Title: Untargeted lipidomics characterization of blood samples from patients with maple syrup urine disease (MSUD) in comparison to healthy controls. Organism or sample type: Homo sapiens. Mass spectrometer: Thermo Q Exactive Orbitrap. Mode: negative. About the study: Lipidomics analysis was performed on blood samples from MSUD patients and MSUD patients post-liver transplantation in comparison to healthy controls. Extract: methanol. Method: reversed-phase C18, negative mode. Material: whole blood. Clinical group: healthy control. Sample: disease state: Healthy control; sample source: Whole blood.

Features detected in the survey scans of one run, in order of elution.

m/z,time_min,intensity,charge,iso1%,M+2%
423.2883,2.34,6.7e4,-,-,-
415.3219,2.34,4.8e4,-,-,-
544.3014,2.34,4.7e4,-,-,-
305.0234,2.34,3.7e4,-,-,-
641.4267,2.34,3.6e4,-,-,-
664.4199,2.34,2.8e4,-,-,-
375.2756,2.34,2.2e4,-,-,-
720.4487,2.34,2.0e4,-,-,-
347.2592,2.35,2.0e5,-,-,-
426.3589,2.35,1.1e5,-,-,-
442.3901,2.35,8.4e4,-,-,-
285.2710,2.35,5.3e4,-,-,-
219.1750,2.35,3.9e4,-,-,-
202.0288,2.35,2.8e4,-,-,-
650.4052,2.35,2.8e4,-,-,-
255.2464,2.35,2.7e4,-,-,-
172.1049,2.35,2.3e4,-,-,-
594.3416,2.36,1.9e5,1,35,-
872.5628,2.36,3.3e4,-,-,-
376.2967,2.36,2.4e4,-,-,-
534.4082,2.36,2.2e4,-,-,-
436.7502,2.36,2.2e4,-,-,-
1103.5957,2.37,1.0e5,1,58,45
381.3375,2.37,6.5e4,-,-,-
592.3978,2.37,3.8e4,-,-,-
413.2909,2.38,1.8e5,-,-,-
562.3515,2.38,1.7e5,1,30,-
485.3482,2.38,1.4e5,-,-,-
309.2799,2.38,1.1e5,-,-,-
530.3250,2.38,1.0e5,-,-,-
554.3830,2.38,4.9e4,-,-,-
878.5347,2.38,4.4e4,-,-,-
212.9787,2.38,2.6e4,-,-,-
365.2185,2.39,2.6e5,-,-,-
872.4931,2.39,2.0e5,1,48,-
447.3479,2.39,1.9e5,1,39,-
373.2747,2.39,1.7e5,-,-,-
898.5086,2.39,1.5e5,-,-,-
739.5010,2.39,9.3e4,-,-,-
584.3578,2.39,9.2e4,-,-,-
203.0918,2.39,7.2e4,-,-,-
918.5333,2.39,5.7e4,-,-,-
145.0857,2.39,3.8e4,-,-,-
153.0909,2.39,2.7e4,-,-,-
558.3328,2.40,1.4e5,-,-,-
680.4153,2.40,1.1e5,-,-,-
567.4629,2.40,9.5e4,-,-,-
728.4158,2.40,8.9e4,-,-,-
888.4876,2.40,8.6e4,-,-,-
519.4054,2.40,8.0e4,-,-,-
306.1345,2.40,7.2e4,-,-,-
435.3480,2.40,7.0e4,-,-,-
560.3347,2.40,6.3e4,-,-,-
339.1823,2.40,6.3e4,-,-,-
506.7483,2.40,4.7e4,-,-,-
243.1235,2.40,4.6e4,-,-,-
235.9789,2.40,4.6e4,-,-,-
618.3779,2.40,4.1e4,-,-,-
169.0860,2.40,4.0e4,-,-,-
287.9937,2.40,4.0e4,-,-,-
814.4865,2.40,3.2e4,-,-,-
315.2538,2.42,2.6e5,-,-,-
549.4290,2.42,2.0e5,-,-,-
323.2206,2.42,1.8e5,-,-,-
397.2442,2.42,1.8e5,-,-,-
266.9315,2.42,1.7e5,-,-,-
870.4021,2.42,1.5e5,-,-,-
435.3150,2.42,1.4e5,-,-,-
355.1582,2.42,1.4e5,-,-,-
351.2206,2.42,1.2e5,-,-,-
615.4584,2.42,1.2e5,-,-,-
431.3165,2.42,1.1e5,-,-,-
844.4972,2.42,1.0e5,-,-,-
431.1945,2.42,1.0e5,-,-,-
301.2385,2.42,9.3e4,-,-,-
932.5203,2.42,8.9e4,-,-,-
816.4659,2.42,7.5e4,-,-,-
571.3517,2.42,6.7e4,-,-,-
947.5117,2.42,6.7e4,-,-,-
432.1919,2.42,6.3e4,-,-,-
173.0445,2.42,6.2e4,-,-,-
245.1026,2.42,6.0e4,-,-,-
452.3146,2.42,5.0e4,-,-,-
588.3675,2.42,4.9e4,-,-,-
917.5233,2.42,4.4e4,-,-,-
745.4647,2.42,3.9e4,-,-,-
131.0335,2.42,3.5e4,-,-,-
155.0701,2.42,3.1e4,-,-,-
949.5289,2.43,2.3e5,1,69,24
419.2388,2.43,1.3e5,-,-,-
610.3720,2.43,1.2e5,-,-,-
1003.6745,2.43,1.2e5,1,72,-
413.2219,2.43,1.2e5,-,-,-
417.3400,2.43,8.8e4,-,-,-
427.3216,2.43,7.0e4,-,-,-
219.0868,2.43,5.3e4,-,-,-
729.6250,2.43,5.3e4,-,-,-
842.4821,2.43,4.5e4,-,-,-
423.3478,2.43,4.1e4,-,-,-
227.0922,2.43,4.0e4,-,-,-
241.1441,2.43,4.0e4,-,-,-
498.2490,2.43,3.7e4,-,-,-
315.1807,2.43,3.5e4,-,-,-
187.0603,2.43,3.3e4,-,-,-
212.1285,2.43,2.8e4,-,-,-
866.5758,2.44,2.5e5,1,41,-
491.3745,2.44,1.4e5,-,-,-
865.5086,2.44,1.3e5,-,-,-
562.3129,2.44,1.1e5,-,-,-
632.3928,2.44,9.9e4,-,-,-
590.3826,2.44,8.2e4,-,-,-
906.5690,2.44,8.2e4,-,-,-
359.2806,2.44,3.9e4,-,-,-
578.3464,2.45,2.4e5,1,26,-
499.3641,2.45,1.7e5,-,-,-
473.3637,2.45,1.5e5,-,-,-
293.2488,2.45,6.0e4,-,-,-
199.0968,2.45,3.8e4,-,-,-
902.5392,2.45,2.1e5,1,55,-
669.4583,2.45,1.1e5,-,-,-
681.2963,2.47,2.7e5,-,-,-
355.2855,2.47,1.7e5,-,-,-
900.5243,2.47,1.6e5,1,50,-
425.3635,2.47,1.5e5,-,-,-
818.4822,2.47,1.4e5,1,63,-
904.5554,2.47,1.3e5,1,64,-
826.4878,2.47,1.0e5,-,-,-
150.0007,2.47,3.1e4,-,-,-
537.4887,2.48,2.7e5,-,-,-
423.2603,2.48,2.3e5,-,-,-
349.2355,2.48,2.2e5,-,-,-
882.5136,2.48,1.9e5,1,59,-
671.2679,2.48,1.5e5,-,-,-
559.4708,2.48,1.2e5,-,-,-
493.3896,2.48,1.2e5,-,-,-
387.0265,2.48,1.1e5,-,-,-
587.4529,2.48,1.1e5,-,-,-
461.3308,2.48,1.1e5,-,-,-
295.2648,2.48,1.1e5,-,-,-
800.4719,2.48,1.1e5,1,45,-
445.2546,2.48,9.2e4,-,-,-
872.5291,2.48,7.8e4,1,50,-
305.0234,2.48,7.7e4,-,-,-
223.0197,2.48,6.1e4,-,-,-
746.4628,2.48,5.5e4,-,-,-
425.1854,2.48,5.5e4,-,-,-
309.1739,2.48,5.1e4,-,-,-
287.1137,2.48,5.1e4,-,-,-
568.4659,2.48,4.6e4,-,-,-
183.1017,2.48,4.4e4,-,-,-
378.2409,2.48,4.1e4,-,-,-
633.1757,2.48,3.9e4,-,-,-
217.1074,2.48,3.5e4,-,-,-
160.9727,2.48,3.5e4,-,-,-
173.1173,2.48,3.3e4,-,-,-
257.1386,2.48,3.0e4,-,-,-
933.5347,2.49,2.6e5,1,44,-
719.2072,2.49,1.7e5,-,-,-
803.4916,2.49,1.6e5,1,68,-
566.3827,2.49,1.5e5,-,-,-
685.2462,2.49,1.5e5,-,-,-
935.5486,2.49,1.4e5,1,49,-
721.2047,2.49,1.3e5,-,-,-
449.3635,2.49,1.2e5,1,45,-
327.2540,2.49,1.2e5,-,-,-
880.4960,2.49,6.7e4,1,64,-
656.4744,2.49,6.7e4,-,-,-
676.1898,2.49,4.6e4,-,-,-
212.9787,2.49,3.4e4,-,-,-
571.4364,2.49,3.1e4,-,-,-
229.1080,2.49,3.0e4,-,-,-
591.3900,2.51,2.7e5,-,-,-
606.3783,2.51,1.2e5,-,-,-
580.3616,2.51,7.4e4,-,-,-
462.0183,2.51,6.7e4,-,-,-
762.4932,2.51,5.7e4,-,-,-
469.0289,2.51,5.6e4,-,-,-
827.4906,2.51,5.5e4,-,-,-
912.5611,2.51,4.2e4,-,-,-
201.1125,2.51,4.1e4,-,-,-
772.4799,2.51,4.0e4,-,-,-
221.0812,2.51,3.9e4,-,-,-
596.3936,2.52,1.6e5,1,45,-
313.0783,2.52,1.3e5,-,-,-
404.9878,2.52,1.0e5,-,-,-
563.0643,2.52,9.5e4,-,-,-
339.2331,2.52,8.3e4,-,-,-
224.0271,2.52,7.0e4,-,-,-
225.0247,2.52,5.6e4,-,-,-
931.5195,2.52,4.9e4,-,-,-
504.9605,2.52,3.8e4,-,-,-
153.0909,2.52,2.9e4,-,-,-
884.5289,2.53,2.4e5,1,44,-
402.9902,2.53,1.2e5,-,-,-
484.9542,2.53,8.9e4,-,-,-
482.9569,2.53,8.4e4,-,-,-
429.0507,2.53,7.2e4,-,-,-
442.9430,2.53,6.8e4,-,-,-
565.0611,2.53,6.7e4,-,-,-
257.1758,2.53,5.8e4,-,-,-
